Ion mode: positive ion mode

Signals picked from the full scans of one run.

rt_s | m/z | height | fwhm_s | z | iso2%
113 | 347.379 | 1.7e4 | 3 | - | -
113 | 356.384 | 1.4e4 | 3 | - | -
113 | 658.740 | 1.2e4 | 2 | - | -
113 | 498.553 | 1.1e4 | 1 | 2 | -
113 | 360.967 | 9.5e3 | 3 | 1 | -
113 | 698.727 | 8.6e3 | 3 | 1 | -
113 | 707.046 | 4.3e3 | 2 | - | -
113 | 367.889 | 4.2e3 | 3 | - | -
113 | 354.526 | 4.1e3 | 3 | - | -
113 | 517.530 | 3.8e3 | 2 | - | -
113 | 348.396 | 3.6e3 | 3 | - | -
114 | 652.731 | 1.3e4 | 3 | - | -
114 | 674.717 | 5.2e3 | 3 | - | -
114 | 487.038 | 4.8e3 | 3 | - | -
114 | 254.161 | 4.2e3 | 2 | - | -
114 | 468.072 | 4.1e3 | 4 | 2 | -
114 | 91.054 | 3.1e4 | 2 | 1 | -
114 | 119.072 | 2.6e4 | 2 | - | -
114 | 131.049 | 1.9e4 | 2 | - | -
114 | 93.070 | 1.8e4 | 2 | 1 | -
114 | 572.137 | 1.8e4 | 2 | - | -
114 | 77.038 | 1.7e4 | 2 | - | -
114 | 204.034 | 1.4e4 | 2 | 1 | -
114 | 302.001 | 1.2e4 | 2 | 1 | -
114 | 188.069 | 1.2e4 | 2 | - | -
114 | 234.059 | 1.1e4 | 2 | 1 | -
114 | 534.192 | 8.5e3 | 2 | 1 | -
114 | 654.096 | 8.3e3 | 2 | 1 | -
114 | 391.094 | 8.1e3 | 2 | - | -
114 | 453.062 | 7.4e3 | 2 | - | -
114 | 263.071 | 7.0e3 | 3 | - | -
114 | 245.058 | 6.3e3 | 3 | - | -
114 | 388.086 | 5.3e3 | 2 | - | -
114 | 467.077 | 5.2e3 | 2 | - | -
114 | 107.049 | 4.3e3 | 3 | - | -
114 | 267.029 | 1.7e4 | 3 | - | -
114 | 333.991 | 1.0e4 | 3 | - | -
114 | 117.057 | 9.2e3 | 2 | - | -
114 | 247.128 | 9.2e3 | 2 | - | -
114 | 251.045 | 7.2e3 | 2 | - | -
115 | 210.051 | 5.0e3 | 3 | - | -
115 | 281.113 | 4.9e3 | 2 | - | -
115 | 588.061 | 4.1e3 | 2 | - | -
115 | 339.067 | 4.0e3 | 6 | - | -
115 | 550.117 | 1.9e4 | 2 | 1 | -
115 | 458.571 | 1.0e4 | 2 | - | -
115 | 294.539 | 8.8e3 | 2 | - | -
115 | 387.232 | 4.9e3 | 2 | - | -
115 | 717.970 | 4.7e3 | 2 | - | -
115 | 588.069 | 4.1e3 | 2 | - | -
115 | 667.081 | 3.9e3 | 2 | - | -
115 | 589.138 | 3.0e4 | 2 | 1 | -
115 | 439.594 | 1.6e4 | 3 | 2 | -
115 | 314.045 | 1.1e4 | 2 | 2 | -
115 | 476.037 | 9.0e3 | 1 | - | -
115 | 629.132 | 6.4e3 | 2 | - | -
115 | 266.073 | 4.7e3 | 2 | - | -
116 | 112.050 | 2.8e4 | 2 | - | -
116 | 462.100 | 2.4e4 | 2 | 1 | -
116 | 315.054 | 9.2e3 | 2 | 2 | -
116 | 279.096 | 7.4e3 | 1 | - | -
116 | 447.055 | 5.7e3 | 2 | - | -
116 | 348.069 | 4.5e3 | 2 | - | -
116 | 298.115 | 2.2e4 | 2 | - | -
116 | 459.062 | 5.9e3 | 2 | 1 | -
117 | 401.209 | 9.7e3 | 3 | - | -
117 | 441.219 | 7.2e3 | 2 | - | -
117 | 587.618 | 6.1e3 | 2 | 3 | -
117 | 600.607 | 4.0e3 | 3 | - | -
117 | 467.058 | 3.6e3 | 2 | - | -
117 | 401.214 | 9.9e3 | 3 | 1 | -
117 | 459.598 | 6.0e3 | 1 | - | -
117 | 323.071 | 4.8e3 | 2 | - | -
117 | 272.936 | 4.4e3 | 7 | - | -
117 | 499.116 | 1.1e4 | 2 | - | -
117 | 269.036 | 4.5e3 | 2 | - | -
117 | 412.249 | 3.7e3 | 2 | - | -
118 | 240.102 | 2.8e4 | 2 | 1 | -
118 | 262.083 | 1.1e4 | 2 | 1 | -
118 | 342.164 | 4.5e3 | 2 | - | -
118 | 264.098 | 4.5e3 | 2 | - | -
118 | 451.601 | 3.8e3 | 1 | 2 | -
118 | 136.062 | 2.1e4 | 2 | - | -
118 | 489.235 | 1.1e4 | 3 | 1 | -
118 | 231.904 | 3.7e3 | 2 | - | -
118 | 574.129 | 9.4e3 | 1 | - | -
118 | 306.543 | 4.8e3 | 2 | - | -
118 | 218.977 | 4.3e3 | 5 | - | -
119 | 305.085 | 2.9e4 | 2 | 1 | -
119 | 328.694 | 4.4e3 | 2 | 2 | -
119 | 534.212 | 3.6e3 | 2 | 2 | -
119 | 265.076 | 1.6e4 | 2 | 1 | -
119 | 282.119 | 8.4e3 | 2 | - | -
119 | 509.219 | 4.0e3 | 2 | - | -
119 | 265.080 | 1.4e4 | 2 | 1 | -
120 | 905.834 | 2.1e4 | 2 | 1 | 6
120 | 430.924 | 1.9e4 | 2 | - | -
120 | 439.927 | 1.5e4 | 2 | - | -
120 | 450.935 | 1.3e4 | 2 | - | -
120 | 459.940 | 1.3e4 | 2 | - | -
120 | 928.838 | 1.3e4 | 3 | 1 | -
120 | 472.396 | 1.1e4 | 2 | 1 | -
120 | 431.432 | 7.9e3 | 3 | 2 | -
120 | 422.431 | 7.0e3 | 3 | 2 | -
120 | 840.857 | 6.7e3 | 2 | - | -
120 | 922.823 | 6.7e3 | 2 | - | -
120 | 503.894 | 6.0e3 | 2 | - | -
120 | 442.950 | 5.1e3 | 3 | 2 | -
120 | 536.964 | 4.8e3 | 3 | - | -
120 | 822.175 | 4.7e3 | 2 | - | -
120 | 803.874 | 3.6e3 | 2 | - | -
120 | 255.945 | 8.8e3 | 3 | - | -
120 | 279.092 | 7.4e3 | 3 | - | -
120 | 442.943 | 4.8e3 | 3 | 2 | -
120 | 511.447 | 4.3e3 | 3 | 2 | -
120 | 368.143 | 4.0e3 | 3 | - | -
120 | 203.033 | 5.0e3 | 14 | - | -
121 | 187.055 | 3.7e3 | 7 | - | -
121 | 316.055 | 3.0e4 | 1 | 1 | -
121 | 88.952 | 2.8e4 | 1 | - | -
121 | 198.941 | 1.8e4 | 2 | - | -
121 | 273.955 | 1.5e4 | 24 | - | -
121 | 88.022 | 1.4e4 | 1 | - | -
121 | 231.909 | 1.0e4 | 14 | - | -
121 | 77.038 | 9.8e3 | 2 | - | -
121 | 100.111 | 9.7e3 | 1 | - | -
121 | 229.142 | 3.8e3 | 3 | - | -
121 | 290.945 | 6.9e3 | 157 | - | -
121 | 218.974 | 4.5e3 | 6 | - | -
121 | 182.985 | 4.2e3 | 32 | - | -
122 | 255.942 | 1.1e4 | 6 | - | -
122 | 427.224 | 2.1e4 | 2 | 2 | -
122 | 326.144 | 6.6e3 | 2 | - | -
122 | 154.990 | 6.0e3 | 138 | - | -
123 | 236.073 | 7.7e3 | 7 | - | -
123 | 280.116 | 4.3e3 | 2 | - | -
123 | 247.128 | 2.0e4 | 2 | - | -
123 | 472.239 | 1.3e4 | 2 | 1 | -
123 | 273.058 | 1.9e4 | 2 | 1 | -
123 | 137.045 | 1.3e4 | 2 | - | -
123 | 311.124 | 7.8e3 | 2 | - | -
123 | 279.092 | 7.0e3 | 7 | - | -
123 | 201.122 | 5.9e3 | 2 | - | -
124 | 257.975 | 6.4e3 | 9 | 1 | -
124 | 358.698 | 3.6e3 | 2 | - | -
124 | 295.129 | 1.9e4 | 2 | 1 | -
124 | 395.907 | 5.6e3 | 2 | 3 | -
125 | 513.094 | 8.3e3 | 2 | 1 | -
125 | 272.936 | 6.2e3 | 6 | - | -
125 | 318.170 | 4.4e3 | 2 | - | -
127 | 220.117 | 2.7e4 | 2 | - | -
127 | 242.100 | 9.1e3 | 2 | - | -
127 | 150.050 | 4.2e3 | 2 | - | -
127 | 138.542 | 4.0e3 | 2 | - | -
127 | 129.537 | 3.7e3 | 2 | - | -
128 | 350.086 | 3.7e3 | 2 | - | -
128 | 334.111 | 1.1e4 | 2 | - | -
128 | 180.089 | 5.7e3 | 2 | - | -
128 | 151.035 | 5.6e3 | 35 | - | -
129 | 201.122 | 1.1e4 | 2 | 1 | -
129 | 229.118 | 9.3e3 | 3 | - | -
129 | 212.090 | 3.8e3 | 2 | - | -
129 | 223.109 | 1.1e4 | 2 | - | -
130 | 118.122 | 6.5e3 | 21 | - | -
130 | 218.977 | 5.2e3 | 5 | - | -
130 | 128.019 | 1.4e4 | 201 | - | -
130 | 272.936 | 6.3e3 | 3 | - | -
130 | 431.535 | 6.2e3 | 2 | - | -
131 | 129.979 | 4.1e3 | 24 | - | -
131 | 430.696 | 4.1e3 | 2 | - | -
131 | 255.945 | 1.2e4 | 12 | - | -
131 | 257.975 | 6.7e3 | 5 | - | -
131 | 323.116 | 4.8e3 | 2 | - | -
131 | 408.885 | 1.4e4 | 2 | 3 | -
131 | 361.171 | 4.1e3 | 3 | - | -
131 | 421.532 | 3.9e3 | 1 | - | -
132 | 306.146 | 4.1e3 | 2 | - | -
132 | 207.109 | 1.4e4 | 2 | 1 | -
132 | 202.013 | 5.1e3 | 113 | - | -
133 | 543.277 | 6.4e3 | 2 | - | -
133 | 446.259 | 6.8e3 | 2 | - | -
133 | 334.159 | 6.6e3 | 2 | 1 | -
133 | 254.135 | 6.1e3 | 2 | - | -
133 | 173.081 | 4.8e3 | 2 | - | -
133 | 195.064 | 3.6e3 | 2 | - | -
133 | 70.013 | 5.4e3 | 113 | - | -
133 | 593.329 | 4.9e3 | 2 | - | -
133 | 337.131 | 4.9e3 | 2 | - | -
134 | 517.262 | 9.1e3 | 2 | - | -
134 | 384.186 | 6.7e3 | 2 | 2 | -
134 | 147.035 | 3.6e3 | 28 | - | -
134 | 472.756 | 2.4e4 | 2 | 2 | -
134 | 729.408 | 3.7e3 | 2 | 1 | -
134 | 302.195 | 2.8e4 | 2 | - | -
135 | 485.356 | 8.1e3 | 2 | - | -
135 | 169.045 | 4.7e3 | 133 | - | -
135 | 504.279 | 4.2e3 | 3 | - | -
135 | 226.040 | 1.2e4 | 1 | - | -
135 | 403.879 | 6.8e3 | 2 | - | -
135 | 244.050 | 6.0e3 | 2 | - | -
